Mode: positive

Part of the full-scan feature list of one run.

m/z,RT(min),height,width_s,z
158.967,0.23,1.0e2,6,-
158.966,0.63,8.4e1,9,-
639.895,0.70,3.8e2,3,-
412.925,0.70,9.9e1,4,-
223.991,0.71,5.9e2,4,-
640.887,0.71,5.1e2,4,1
638.889,0.71,3.9e2,4,-
200.976,0.71,3.9e2,4,-
382.933,0.71,2.7e2,4,-
669.844,0.71,2.5e2,4,-
671.844,0.71,2.5e2,4,-
670.846,0.71,2.4e2,4,-
413.887,0.71,2.3e2,4,-
224.996,0.71,2.1e2,4,-
672.840,0.71,1.9e2,4,1
184.966,0.71,1.6e2,4,-
183.968,0.71,1.5e2,4,-
202.976,0.71,1.4e2,4,1
526.908,0.71,1.2e2,3,-
524.908,0.71,1.1e2,3,-
410.928,0.71,1.1e2,3,-
612.894,0.71,1.1e2,3,-
269.955,0.71,8.4e1,3,-
386.927,0.71,8.3e1,3,-
525.914,0.71,7.9e1,3,-
613.885,0.71,7.7e1,4,-
182.965,0.72,4.3e2,4,-
213.920,0.72,2.5e2,4,-
254.947,0.72,2.3e2,4,-
225.992,0.72,2.3e2,4,-
268.955,0.72,1.6e2,3,-
383.935,0.72,1.6e2,3,-
643.878,0.72,1.5e2,4,-
128.022,0.72,1.5e2,5,-
415.884,0.72,1.3e2,4,-
411.928,0.72,9.6e1,4,-
444.835,0.72,9.1e1,4,-
527.895,0.72,9.1e1,3,-
255.949,0.72,8.2e1,4,-
112.971,0.72,7.9e1,4,-
110.000,0.73,8.2e2,3,-
112.009,0.73,3.1e2,5,-
111.012,0.73,2.9e2,5,-
140.965,0.73,2.3e2,5,-
384.932,0.73,2.0e2,3,-
114.990,0.73,1.8e2,4,-
151.039,0.73,1.6e2,4,-
414.890,0.73,1.1e2,4,-
201.979,0.74,1.4e2,4,-
231.930,0.74,9.9e1,4,-
322.870,0.76,4.3e2,2,-
274.879,0.78,5.0e2,3,-
526.762,0.78,3.0e2,3,-
442.801,0.78,2.3e2,3,-
190.917,0.78,1.6e2,3,-
358.839,0.78,1.0e2,3,-
426.826,0.78,7.9e1,3,-
544.734,0.79,2.0e2,3,-
464.734,0.79,1.4e2,3,-
290.849,0.79,2.7e3,3,-
206.885,0.79,1.6e3,3,-
122.926,0.79,1.1e3,4,-
292.851,0.79,7.9e2,3,-
208.888,0.79,4.6e2,3,-
458.774,0.79,3.9e2,3,-
124.927,0.79,2.0e2,3,-
548.700,0.79,1.7e2,3,-
460.773,0.79,1.7e2,4,-
634.657,0.79,1.2e2,3,-
294.849,0.79,1.2e2,3,-
208.977,0.81,7.3e2,2,-
175.122,0.82,2.1e2,2,-
185.036,0.83,4.0e2,2,-
171.022,0.83,3.2e2,2,-
222.034,0.83,2.5e2,3,-
296.072,0.83,1.6e2,2,-
340.809,0.83,1.2e2,2,-
166.919,0.83,8.2e1,2,-
174.898,0.84,1.7e2,5,-
105.113,0.84,8.9e1,3,-
258.115,0.85,2.4e2,3,-
305.140,0.85,1.2e2,3,-
310.831,0.85,9.0e1,3,-
148.060,0.85,6.3e2,4,-
130.049,0.85,4.8e2,3,-
102.057,0.85,1.6e2,3,-
215.023,0.86,2.6e2,4,1
104.072,0.86,1.9e2,3,-
147.079,0.87,2.9e2,4,-
455.119,0.89,7.5e2,2,-
457.118,0.90,9.8e1,2,-
293.066,0.90,8.6e2,2,-
116.069,0.91,4.7e2,3,-
543.136,0.92,7.6e2,3,1
335.067,0.92,4.8e2,2,-
325.115,0.92,3.9e2,4,-
489.197,0.92,2.1e2,3,-
261.044,0.92,1.0e2,4,-
523.193,0.92,9.1e1,2,-
527.163,0.92,8.8e1,5,-
666.176,0.92,8.3e1,2,-
348.072,0.93,1.0e3,3,-
276.123,0.93,3.9e2,2,-
325.117,0.93,3.3e2,4,-
343.128,0.93,2.2e2,2,-
127.042,0.93,2.0e2,4,-
277.111,0.93,1.8e2,2,-
325.047,0.93,1.5e2,2,-
123.058,0.93,1.3e2,2,-
145.054,0.93,1.3e2,4,-
484.123,0.93,1.3e2,3,-
476.171,0.93,1.2e2,4,-
163.065,0.93,9.1e1,4,-
664.210,0.93,8.0e1,3,-
381.067,0.94,3.4e3,3,-
382.085,0.94,8.3e2,5,-
365.108,0.94,6.5e2,5,-
723.203,0.94,4.9e2,4,-
263.021,0.94,2.8e2,5,-
1065.322,0.94,1.6e2,3,1
366.116,0.94,1.1e2,5,-
643.178,0.94,1.0e2,3,-
738.162,0.94,9.2e1,5,1
383.084,0.95,6.6e2,5,-
613.166,0.95,8.9e1,3,-
460.208,0.96,3.3e2,3,1
118.087,0.96,2.6e2,4,-
277.039,0.96,1.0e2,8,-
859.128,0.96,9.2e1,5,-
517.012,0.97,1.1e2,6,-
242.993,0.99,4.6e2,4,1
623.069,0.99,8.1e1,4,-
118.088,1.32,2.6e2,3,1
484.121,1.32,1.8e2,2,-
349.079,1.32,1.3e2,4,-
364.069,1.33,1.2e2,4,-
146.096,1.33,9.3e1,2,-
150.061,1.42,1.5e2,6,1
123.049,1.42,8.3e1,7,-
133.035,1.44,9.0e1,7,-
449.976,1.49,8.8e1,2,-
169.016,1.50,2.4e2,5,-
242.994,1.50,2.4e2,5,-
113.027,1.50,8.1e1,4,-
393.986,1.51,3.2e2,4,1
438.985,1.51,2.5e2,4,-
139.005,1.51,2.4e2,5,1
440.988,1.51,1.1e2,3,-
437.978,1.52,3.1e2,4,-
129.020,1.52,2.6e2,5,-
230.996,1.52,9.5e1,3,-
111.009,1.52,8.4e1,4,-
409.025,1.52,8.0e1,4,-
337.092,1.54,2.5e2,4,2
123.046,1.79,3.2e2,12,1
322.086,1.81,4.7e2,3,2
643.178,1.81,3.3e2,3,1
514.136,1.81,9.8e1,3,-
130.054,1.81,8.6e1,4,-
332.138,1.84,2.5e2,4,1
113.036,1.84,8.8e1,3,-
182.081,1.88,6.2e2,4,-
613.163,1.88,4.6e2,3,1
165.056,1.88,4.4e2,11,-
308.087,1.88,1.3e2,3,-
183.089,1.88,9.1e1,6,-
307.080,1.89,4.3e2,4,2
136.078,1.89,2.2e2,5,1
147.048,1.89,8.5e1,5,-
408.007,1.89,8.4e1,4,-
346.061,1.89,1.4e2,3,-
101.024,1.89,1.3e2,5,-
484.119,1.89,9.8e1,4,1
132.101,1.95,5.0e2,6,-
348.075,1.95,3.2e2,3,1
136.064,1.98,3.3e2,3,1
269.114,1.98,3.2e2,3,1
132.097,2.04,6.5e2,2,-
152.060,2.04,1.3e2,3,-
284.106,2.04,7.8e1,3,-
133.108,2.05,8.2e1,3,-
346.118,2.11,1.1e2,4,-
334.168,2.12,1.2e2,3,-
229.161,2.16,1.1e2,4,-
229.156,2.16,1.2e2,6,-
261.148,2.18,8.2e1,3,-
158.968,2.21,8.3e1,7,-
160.079,2.27,1.0e2,4,1
203.144,2.27,7.8e1,3,-
247.133,2.46,1.3e2,2,-
349.997,2.51,2.9e2,2,-
121.087,2.55,1.8e2,3,-
131.052,2.55,1.4e2,3,-
103.056,2.55,7.6e1,3,1
167.095,2.55,2.2e2,3,-
384.121,2.64,9.4e1,2,-
220.119,2.71,5.3e2,3,-
308.097,2.71,9.4e1,7,-
219.138,2.73,1.9e2,3,-
404.153,2.77,1.2e2,4,-
